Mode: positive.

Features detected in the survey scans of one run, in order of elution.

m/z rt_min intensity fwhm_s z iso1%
238.934 17.99 1.5e1 3 - -
293.849 18.00 7.9e1 8 - -
153.001 18.00 2.9e1 5 - -
494.721 18.00 1.7e1 5 - -
310.852 18.01 6.3e1 5 1 28
363.792 18.02 5.1e1 3 - -
263.865 18.02 3.7e1 7 - -
125.967 18.02 1.9e1 3 - -
148.476 18.02 1.8e1 3 - -
194.924 18.02 1.4e1 4 - -
134.477 18.03 2.7e1 5 - -
127.967 18.03 1.9e1 6 - -
440.779 18.03 1.4e1 4 - -
556.707 18.04 1.4e1 6 - -
159.966 18.06 8.3e1 6 - -
144.985 18.06 3.3e1 6 - -
282.853 18.07 1.5e1 6 - -
576.655 18.07 1.4e1 5 - -
111.968 18.08 7.2e1 5 - -
117.957 18.08 2.5e1 4 - -
285.898 18.08 1.5e1 4 - -
183.978 18.09 2.6e1 5 - -
276.910 18.09 2.3e1 4 - -
361.801 18.09 1.6e1 4 - -
406.795 18.09 1.2e1 3 - -
379.794 18.09 8.1e0 5 - -
199.984 18.09 1.0e1 5 - -
165.453 18.11 3.7e1 8 - -
103.954 18.11 1.6e1 10 - -
410.763 18.12 2.6e1 3 - -
279.856 18.12 8.1e0 3 - -
125.968 18.13 1.3e1 5 - -
464.712 18.14 1.4e1 5 - -
110.514 18.15 1.3e1 4 - -
153.943 18.16 1.1e1 5 - -
134.478 18.17 1.4e1 4 - -
503.764 18.17 1.0e1 4 - -
185.913 18.18 7.5e0 8 - -
111.527 18.19 5.1e0 5 - -
174.966 18.20 8.1e0 6 - -
137.977 18.20 7.9e0 7 - -
171.981 18.21 1.7e1 4 - -
160.978 18.22 9.5e0 4 - -
301.836 18.23 5.0e0 5 - -
172.957 18.24 1.0e1 4 - -
478.697 18.24 8.1e0 4 - -
186.962 18.25 6.0e1 4 - -
109.962 18.25 7.1e0 6 - -
193.925 18.25 7.7e1 4 - -
176.976 18.25 1.0e1 5 - -
139.037 18.27 8.1e0 6 - -
234.951 18.28 3.7e1 5 - -
107.955 18.28 1.0e1 5 - -
294.847 18.28 8.7e0 3 - -
339.827 18.28 5.9e0 4 - -
112.960 18.29 2.3e1 5 - -
256.896 18.29 1.8e1 4 - -
149.949 18.30 2.0e1 5 - -
309.867 18.30 7.1e0 3 - -
105.963 18.31 6.7e0 2 - -
118.940 18.32 1.1e1 6 - -
291.857 18.32 9.1e0 3 - -
649.661 18.32 3.0e0 3 - -
117.933 18.33 1.9e1 4 - -
138.977 18.33 5.1e0 3 - -
143.958 18.34 3.7e1 8 - -
111.969 18.35 2.9e1 4 - -
115.962 18.35 2.3e1 4 - -
100.919 18.36 4.1e0 3 - -
171.159 18.37 6.1e0 4 - -
105.970 18.37 3.9e0 4 - -
182.987 18.38 3.2e1 3 - -
195.924 18.38 7.1e0 3 - -
246.858 18.39 3.4e1 5 - -
334.871 18.39 7.9e0 6 - -
173.004 18.41 3.0e0 5 - -
135.946 18.41 1.5e1 6 - -
318.863 18.41 3.0e0 4 - -
133.943 18.42 8.1e0 4 - -
161.983 18.42 5.0e0 6 - -
142.960 18.45 3.1e1 4 - -
275.895 18.45 1.6e1 6 - -
697.614 18.45 3.0e0 5 - -
171.988 18.46 1.0e1 4 - -
386.817 18.46 6.1e0 2 - -
125.985 18.46 5.1e0 5 - -
471.772 18.46 5.1e0 4 - -
111.978 18.47 1.4e1 6 - -
131.930 18.47 1.1e1 3 - -
118.940 18.47 2.2e1 6 - -
177.003 18.47 4.1e0 5 - -
183.984 18.47 3.0e0 5 - -
481.725 18.47 3.0e0 5 - -
115.971 18.48 2.1e1 8 - -
648.620 18.49 2.0e0 4 - -
258.885 18.50 4.7e1 4 - -
118.945 18.50 4.0e1 4 - -
414.737 18.50 1.6e1 6 - -
246.861 18.51 3.1e1 5 - -
149.961 18.51 1.0e1 4 - -
140.956 18.51 8.1e0 6 - -
409.773 18.51 4.1e0 2 - -
139.967 18.52 3.0e1 5 - -
532.668 18.52 3.0e0 5 - -
143.962 18.53 2.7e1 6 - -
259.890 18.53 1.1e1 5 - -
156.961 18.53 6.3e0 4 - -
256.863 18.53 5.1e0 5 - -
108.949 18.53 3.0e0 4 - -
107.955 18.54 2.1e1 5 - -
109.950 18.56 5.1e0 4 - -
157.995 18.56 3.0e0 6 - -
188.973 18.56 2.0e0 5 - -
149.039 18.58 6.1e0 3 - -
102.080 18.58 4.1e0 5 - -
258.891 18.59 4.6e1 4 - -
118.941 18.59 3.9e1 4 - -
176.966 18.59 3.0e0 3 - -
150.025 18.59 2.0e0 6 - -
160.989 18.61 4.1e0 3 - -
135.943 18.62 3.3e1 5 1 9
246.871 18.62 2.5e1 4 - -
145.960 18.62 1.7e1 3 - -
241.892 18.62 9.1e0 5 - -
143.958 18.63 3.2e1 6 - -
111.967 18.63 1.0e1 3 - -
101.964 18.64 6.4e0 5 - -
281.056 18.64 5.1e0 4 - -
554.694 18.64 3.0e0 4 - -
146.933 18.65 1.7e1 9 - -
114.074 18.66 5.1e0 6 - -
111.029 18.67 1.3e1 10 - -
145.934 18.68 3.5e1 16 - -
142.961 18.68 2.4e1 6 - -
129.946 18.68 3.0e0 4 - -
194.935 18.69 3.0e0 4 - -
236.876 18.69 2.1e0 6 - -
128.955 18.70 4.7e1 6 - -
102.092 18.70 5.1e0 4 - -
186.960 18.71 2.7e1 6 - -
146.943 18.72 1.9e1 5 - -
114.965 18.72 1.5e1 10 - -
254.843 18.72 5.1e0 4 - -
144.935 18.72 3.0e0 3 - -
153.944 18.74 3.0e0 3 - -
210.926 18.76 5.9e0 5 - -
310.851 18.79 9.1e0 4 - -
115.970 18.80 9.2e0 3 - -
186.958 18.80 2.8e1 5 - -
338.845 18.80 1.4e1 5 - -
154.962 18.80 9.6e0 7 - -
128.952 18.82 4.0e1 4 - -
237.878 18.82 3.0e0 3 - -
117.935 18.85 3.7e1 9 - -
100.930 18.85 1.1e1 3 - -
101.039 18.85 3.0e0 8 - -
107.951 18.85 2.3e1 19 - -
454.802 18.86 2.0e0 3 - -
116.948 18.87 8.1e0 4 - -
115.933 18.87 4.1e0 5 - -
158.964 18.91 8.5e1 13 - -
139.023 18.91 1.1e1 5 - -
176.966 18.91 4.1e0 7 - -
101.965 18.91 6.1e0 5 - -
111.042 18.91 5.1e0 3 - -
101.039 18.91 3.0e0 8 - -
260.920 18.91 3.0e0 3 - -
126.978 18.92 3.9e0 6 - -
281.045 18.92 3.0e0 4 - -
142.964 18.94 1.3e1 3 - -
111.969 18.94 1.0e1 4 - -
128.950 18.96 4.2e1 8 - -
118.945 18.96 4.9e1 6 - -
133.958 18.96 3.0e0 6 - -
130.970 18.97 4.5e1 6 - -
117.935 18.98 3.9e1 15 - -
135.949 18.98 3.7e1 10 - -
139.967 18.98 1.8e1 4 - -
101.043 18.98 5.1e0 5 - -
108.949 18.99 3.0e0 5 - -
112.955 19.02 7.1e0 5 - -
149.049 19.02 6.1e0 4 - -
111.968 19.02 4.6e0 3 - -
258.865 19.02 1.1e1 4 - -
102.092 19.03 6.1e0 4 - -
130.966 19.04 3.6e1 4 - -
159.961 19.04 9.3e0 4 - -
100.508 19.04 3.0e0 5 - -
108.908 19.04 3.0e0 5 - -
136.950 19.05 4.1e0 4 - -
137.965 19.07 5.1e0 8 - -
275.869 19.09 3.0e0 3 - -
157.022 19.10 4.4e0 4 - -
145.933 19.11 3.4e1 5 - -
158.965 19.12 6.3e1 5 - -
158.961 19.13 6.9e1 14 - -
114.972 19.13 1.0e1 3 - -
135.947 19.13 3.2e1 3 - -
154.965 19.14 1.2e1 2 - -
182.961 19.14 8.4e0 6 - -
